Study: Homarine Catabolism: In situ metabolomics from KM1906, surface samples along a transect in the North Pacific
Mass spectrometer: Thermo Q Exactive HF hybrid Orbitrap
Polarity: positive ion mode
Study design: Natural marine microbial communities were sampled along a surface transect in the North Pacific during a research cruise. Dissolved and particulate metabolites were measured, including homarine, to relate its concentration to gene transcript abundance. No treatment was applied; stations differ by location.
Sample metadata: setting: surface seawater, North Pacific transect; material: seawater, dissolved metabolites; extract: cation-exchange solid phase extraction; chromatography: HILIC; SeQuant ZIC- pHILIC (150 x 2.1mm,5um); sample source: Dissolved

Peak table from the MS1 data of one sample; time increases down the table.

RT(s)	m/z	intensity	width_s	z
569	213.094	2.3e4	10	-
569	217.119	2.2e4	30	-
569	167.107	1.8e4	66	-
569	158.081	1.8e4	23	-
569	284.295	1.6e4	42	-
570	209.988	2.5e4	21	-
570	150.126	2.4e4	19	-
570	243.134	1.7e4	36	-
571	720.021	5.0e4	11	-
571	214.943	4.6e4	25	-
571	158.981	3.0e4	19	-
571	717.062	2.9e4	11	-
571	722.017	2.8e4	12	-
571	142.004	1.8e4	18	-
571	195.136	1.7e4	10	-
571	128.071	1.6e4	17	-
571	213.160	1.5e4	13	-
572	713.068	5.9e4	10	-
572	715.064	4.9e4	10	-
572	716.027	4.0e4	11	-
572	720.982	2.3e4	12	-
572	152.126	2.2e4	14	-
572	719.059	2.1e4	7	-
572	718.984	1.8e4	6	-
572	190.848	1.8e4	14	-
572	188.128	1.7e4	35	-
572	263.952	1.6e4	25	-
573	711.071	5.5e4	10	-
573	226.108	3.7e4	48	-
573	709.074	2.8e4	9	-
573	729.931	2.1e4	11	-
573	714.029	2.1e4	10	-
573	746.054	1.9e4	8	-
573	191.999	1.7e4	10	-
574	148.035	6.1e4	36	-
574	718.023	5.5e4	10	-
574	200.008	3.2e4	26	-
574	722.979	3.1e4	12	-
574	724.975	2.5e4	12	-
574	291.831	2.3e4	24	-
574	220.031	2.1e4	16	-
574	198.149	2.1e4	127	-
574	732.889	1.5e4	8	-
575	143.082	4.5e4	32	-
575	351.991	4.0e4	26	-
575	173.916	3.0e4	24	-
575	241.004	2.3e4	29	-
575	166.087	2.2e4	24	-
575	168.961	1.9e4	14	-
575	289.834	1.8e4	21	-
575	366.374	1.8e4	21	-
575	102.067	1.6e4	33	-
575	726.973	1.5e4	10	-
576	174.994	2.3e4	32	-
576	110.061	1.8e4	30	-
576	116.053	1.8e4	32	-
576	251.985	1.6e4	32	-
577	115.958	2.7e4	14	-
577	104.024	2.5e4	20	-
577	235.869	1.9e4	22	-
577	265.949	1.9e4	17	-
577	155.118	1.8e4	31	-
577	211.108	1.6e4	39	-
577	222.113	1.5e4	11	-
578	244.118	5.4e4	77	-
578	349.995	5.3e4	28	-
578	182.033	2.5e4	31	-
578	727.934	2.3e4	12	-
578	211.984	2.2e4	16	-
578	285.201	2.0e4	12	-
578	221.938	1.9e4	19	-
578	213.094	1.8e4	18	-
579	140.904	6.0e4	26	-
579	256.821	3.9e4	26	-
579	216.940	3.5e4	24	-
579	258.818	2.3e4	22	-
579	160.097	2.1e4	58	-
579	175.913	2.0e4	24	-
579	308.763	1.8e4	10	-
579	456.884	1.7e4	33	-
579	186.197	1.7e4	22	-
579	371.327	1.6e4	18	-
579	229.200	1.5e4	14	-
579	229.118	1.5e4	16	-
580	294.033	4.3e4	31	-
580	153.077	1.7e4	9	-
580	193.134	1.5e4	38	-
580	105.034	1.5e4	14	-
581	141.030	4.5e4	14	-
581	151.062	4.0e4	14	-
581	680.481	1.6e4	35	-
582	121.975	4.6e4	29	-
582	123.972	2.0e4	26	-
582	192.846	1.7e4	20	-
582	165.139	1.6e4	6	-
582	101.060	1.6e4	19	-
583	314.147	1.8e4	47	-
583	250.804	1.7e4	14	-
583	212.165	1.6e4	18	-
583	243.055	1.6e4	10	-
